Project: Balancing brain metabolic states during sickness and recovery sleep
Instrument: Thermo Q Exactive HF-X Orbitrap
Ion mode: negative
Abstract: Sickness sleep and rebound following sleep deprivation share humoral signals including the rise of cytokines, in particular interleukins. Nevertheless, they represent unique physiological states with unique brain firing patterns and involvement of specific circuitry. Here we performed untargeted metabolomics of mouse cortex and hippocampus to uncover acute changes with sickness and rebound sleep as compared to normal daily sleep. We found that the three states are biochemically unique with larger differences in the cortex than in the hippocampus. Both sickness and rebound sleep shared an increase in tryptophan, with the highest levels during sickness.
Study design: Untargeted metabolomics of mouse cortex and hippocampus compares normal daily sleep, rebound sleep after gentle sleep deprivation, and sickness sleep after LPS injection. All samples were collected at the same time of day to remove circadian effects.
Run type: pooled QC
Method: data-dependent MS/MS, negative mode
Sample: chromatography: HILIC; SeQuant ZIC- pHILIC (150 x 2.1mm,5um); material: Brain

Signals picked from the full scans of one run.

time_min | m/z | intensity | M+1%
10.49 | 241.0118 | 4.9e5 | -
10.51 | 143.9155 | 5.1e5 | -
10.52 | 105.9893 | 9.9e5 | -
10.52 | 426.0222 | 8.0e5 | 11
10.54 | 115.0763 | 5.2e6 | -
10.54 | 429.0875 | 1.9e6 | 11
10.55 | 180.5216 | 1.7e6 | 11
10.55 | 425.0806 | 5.0e5 | 20
10.57 | 128.0352 | 5.4e6 | -
10.57 | 157.1233 | 4.8e6 | -
10.57 | 93.0345 | 4.8e6 | -
10.57 | 121.0294 | 4.6e6 | -
10.57 | 143.1076 | 3.7e6 | -
10.57 | 129.0920 | 2.9e6 | -
10.57 | 194.9057 | 2.4e6 | -
10.57 | 84.0090 | 1.8e6 | -
10.57 | 460.0277 | 8.3e5 | 11
10.58 | 115.0763 | 5.3e6 | -
10.58 | 101.0607 | 4.8e6 | -
10.58 | 138.0195 | 4.4e6 | -
10.58 | 219.1753 | 3.1e6 | -
10.58 | 117.9286 | 1.3e6 | -
10.58 | 538.0148 | 8.8e5 | -
10.58 | 461.9760 | 6.8e5 | 14
10.60 | 180.8998 | 6.3e5 | -
10.63 | 151.0399 | 7.8e5 | -
10.64 | 156.9460 | 3.6e6 | -
10.64 | 241.0594 | 1.2e6 | 6
10.65 | 216.8536 | 7.1e5 | -
10.65 | 209.0301 | 6.2e5 | -
10.65 | 294.8309 | 5.4e5 | 26
10.67 | 105.9893 | 9.4e5 | -
10.68 | 275.0885 | 1.7e6 | 11
10.68 | 356.9993 | 1.3e6 | 6
10.68 | 117.9285 | 1.2e6 | -
10.70 | 358.9476 | 2.9e6 | 7
10.70 | 165.0405 | 1.3e6 | -
10.70 | 519.0521 | 9.4e5 | 15
10.71 | 157.1232 | 5.1e6 | -
10.71 | 138.0195 | 4.1e6 | -
